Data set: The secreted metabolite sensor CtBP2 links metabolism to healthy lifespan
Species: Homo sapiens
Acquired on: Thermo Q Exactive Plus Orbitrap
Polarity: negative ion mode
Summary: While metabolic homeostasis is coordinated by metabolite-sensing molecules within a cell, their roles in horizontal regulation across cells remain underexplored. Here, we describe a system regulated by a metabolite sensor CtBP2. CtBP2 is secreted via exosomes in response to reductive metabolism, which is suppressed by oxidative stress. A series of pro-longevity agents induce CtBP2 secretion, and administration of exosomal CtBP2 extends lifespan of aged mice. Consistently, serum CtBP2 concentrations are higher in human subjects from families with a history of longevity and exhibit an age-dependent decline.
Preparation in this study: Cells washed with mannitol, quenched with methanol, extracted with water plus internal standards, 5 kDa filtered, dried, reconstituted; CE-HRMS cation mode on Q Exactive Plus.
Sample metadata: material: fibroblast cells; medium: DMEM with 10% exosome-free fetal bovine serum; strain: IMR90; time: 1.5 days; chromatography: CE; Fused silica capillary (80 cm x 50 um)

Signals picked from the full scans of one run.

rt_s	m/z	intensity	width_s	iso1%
611	685.471	7.8e3	5	-
611	888.967	7.6e3	3	-
611	696.462	6.4e3	3	-
611	790.990	3.0e4	6	-
611	714.994	2.8e4	8	14
611	218.067	2.4e4	5	12
611	303.458	1.4e4	7	32
611	752.993	1.0e4	7	-
611	647.474	9.7e3	3	-
611	120.981	8.3e3	2	-
611	210.022	7.3e3	6	-
611	796.990	6.6e3	5	-
611	187.097	6.4e3	6	-
612	675.002	1.9e4	6	-
612	858.511	8.7e3	5	18
612	281.480	5.3e3	4	-
613	176.936	5.8e4	7	-
613	636.483	1.2e4	6	-
613	866.553	9.0e3	4	-
613	693.514	7.4e3	3	-
613	798.531	7.3e3	4	55
613	791.993	6.8e3	7	-
613	933.572	5.9e3	4	-
613	810.023	5.9e3	4	-
613	102.970	5.6e3	5	-
613	923.082	5.5e3	3	-
613	1020.558	5.3e3	4	50
613	632.100	3.1e5	4	12
613	240.485	2.3e5	7	3
613	88.040	2.2e5	3	3
613	693.012	1.9e5	6	13
613	730.076	1.7e5	5	13
613	130.062	9.5e4	5	5
613	211.032	9.2e4	5	2
613	843.137	6.9e4	4	19
613	711.544	4.3e4	4	11
613	828.053	4.2e4	6	17
613	606.026	4.1e4	4	-
613	662.556	3.7e4	3	9
613	941.114	3.2e4	4	24
613	655.015	2.9e4	5	14
613	904.049	2.6e4	5	18
613	240.986	2.6e4	7	25
613	817.063	2.6e4	3	15
613	557.038	2.5e4	3	-
613	866.052	2.3e4	3	16
613	760.534	2.3e4	5	-
613	158.925	2.2e4	8	-
613	786.606	2.1e4	3	-
613	624.559	1.8e4	4	-
613	704.003	1.8e4	5	15
613	779.065	1.7e4	5	26
613	120.981	1.6e4	4	-
613	422.061	1.6e4	4	-
613	289.995	1.5e4	4	-
613	742.000	1.4e4	5	53
613	712.045	1.4e4	4	-
613	915.040	1.3e4	3	-
613	70.235	1.2e4	2	-
613	683.008	1.2e4	5	-
613	663.057	1.2e4	3	-
613	722.535	1.2e4	5	-
613	884.584	1.1e4	4	-
613	655.516	1.1e4	5	-
613	737.617	1.0e4	3	-
613	730.577	1.0e4	4	-
613	873.593	8.3e3	3	-
613	1028.099	7.3e3	2	-
613	77.003	7.2e3	6	-
613	557.540	6.9e3	3	-
613	896.508	6.9e3	5	55
613	81.122	6.7e3	4	-
613	892.125	6.6e3	2	57
613	953.039	5.7e3	4	-
614	681.088	2.7e4	3	41
614	211.025	2.4e4	6	-
614	768.074	1.7e4	4	47
614	835.594	1.5e4	3	51
614	922.581	1.3e4	3	-
614	606.528	9.8e3	4	-
614	971.570	9.8e3	3	-
614	451.520	8.7e3	3	-
614	817.564	8.7e3	3	-
614	1002.027	8.3e3	6	-
614	761.035	7.5e3	4	-
614	443.046	6.9e3	5	-
614	779.566	6.2e3	3	70
614	1039.090	5.6e3	4	-
614	787.107	5.5e3	3	-
614	329.987	5.3e3	8	-
614	192.018	5.7e4	5	5
614	809.521	1.4e4	5	-
614	847.520	1.0e4	5	20
614	395.037	9.9e3	4	-
614	575.570	8.3e3	4	-
614	877.043	7.6e3	3	-
614	232.010	6.8e3	7	-
614	403.053	6.0e3	4	-
614	964.029	5.7e3	5	-
614	309.002	5.4e3	6	-
615	308.005	3.4e5	7	5
615	405.982	1.4e5	8	5
615	617.018	1.2e5	6	10
615	176.936	6.5e4	3	-
615	673.547	2.1e4	4	-
615	184.001	2.1e4	4	-
615	210.034	1.2e4	5	-
615	771.524	8.1e3	6	46
615	666.006	6.3e3	4	-
615	281.978	5.9e3	5	-
615	674.048	5.4e3	4	-
615	210.540	3.6e4	5	15
615	633.123	1.1e4	3	21
615	926.031	8.1e3	7	-
615	493.014	6.8e3	3	-
615	306.076	6.0e3	6	-
616	422.087	1.1e5	5	16
616	152.534	8.9e3	5	-
617	465.982	1.4e4	5	14
617	386.016	6.9e3	5	-
617	693.996	4.6e4	4	17
617	94.981	3.5e4	4	-
617	601.935	1.7e4	3	-
617	791.974	1.6e4	3	14
617	75.561	1.6e4	5	-
617	520.064	1.4e4	4	19
617	699.912	7.4e3	3	-
618	181.072	2.3e4	2	-
618	76.970	1.3e4	6	-
618	241.093	6.0e3	2	-
618	279.048	5.6e3	2	-
620	98.974	6.9e3	6	-
620	96.960	8.0e3	3	-
620	200.994	7.6e3	5	-
620	251.961	6.5e3	5	-
620	241.476	5.0e3	4	-
621	158.925	2.4e4	2	-
621	300.950	1.1e4	7	-
621	403.992	8.2e3	6	-
621	281.972	7.3e3	6	-
621	323.028	6.9e3	5	-
621	493.945	6.4e3	5	62
621	120.742	5.9e3	6	-
621	1018.877	5.6e3	5	33
621	966.930	6.2e4	4	23
621	78.960	7.5e3	2	-
621	700.896	6.9e3	7	-
622	678.914	2.0e5	7	12
622	241.478	6.6e4	6	5
622	504.943	2.1e4	6	10
622	776.892	1.7e4	7	-
622	746.012	8.1e3	4	-
622	920.900	8.0e3	5	24
622	969.889	7.4e3	5	-
622	1024.431	6.7e3	3	-
622	181.072	1.6e4	2	-
622	602.919	1.5e4	7	-
622	75.561	1.4e4	3	-
622	75.437	8.5e3	6	-
622	874.869	7.3e3	8	-
622	78.960	6.7e3	3	-
622	124.991	6.3e3	5	-
622	96.968	5.4e3	5	-
623	482.982	1.0e4	7	-
623	482.987	5.1e3	5	-
624	174.947	3.9e4	7	-
624	76.970	1.4e4	3	-
624	94.981	3.9e4	5	-
626	76.970	1.6e4	3	-
627	236.023	2.0e4	5	8
628	275.088	3.0e4	5	14
628	75.009	6.7e3	5	-
629	80.963	5.1e3	12	-
630	94.981	4.9e4	8	-
631	171.006	1.2e4	5	-
631	268.983	5.1e3	4	-
631	75.562	1.9e4	9	-
632	261.073	2.4e4	5	9
632	338.988	1.1e4	4	-
633	168.991	5.1e4	5	6
633	364.944	3.5e4	6	-
633	266.967	3.0e4	6	3
633	560.898	8.6e3	6	-
633	436.965	7.9e3	5	-
633	462.921	1.6e4	6	-
633	98.974	9.0e3	7	-
634	284.978	5.8e3	6	-
634	280.468	7.3e3	6	-
635	561.943	5.1e3	6	-
635	174.947	4.5e4	12	-
635	94.981	4.5e4	4	-
636	429.020	1.1e4	5	14
637	75.562	1.9e4	10	-
637	312.999	1.9e4	5	8
637	214.006	6.5e3	6	-
637	488.877	4.3e4	49	-
637	108.996	4.0e4	11	-
637	87.009	9.5e3	13	-
637	196.951	5.6e3	110	-
638	76.970	1.7e4	10	-
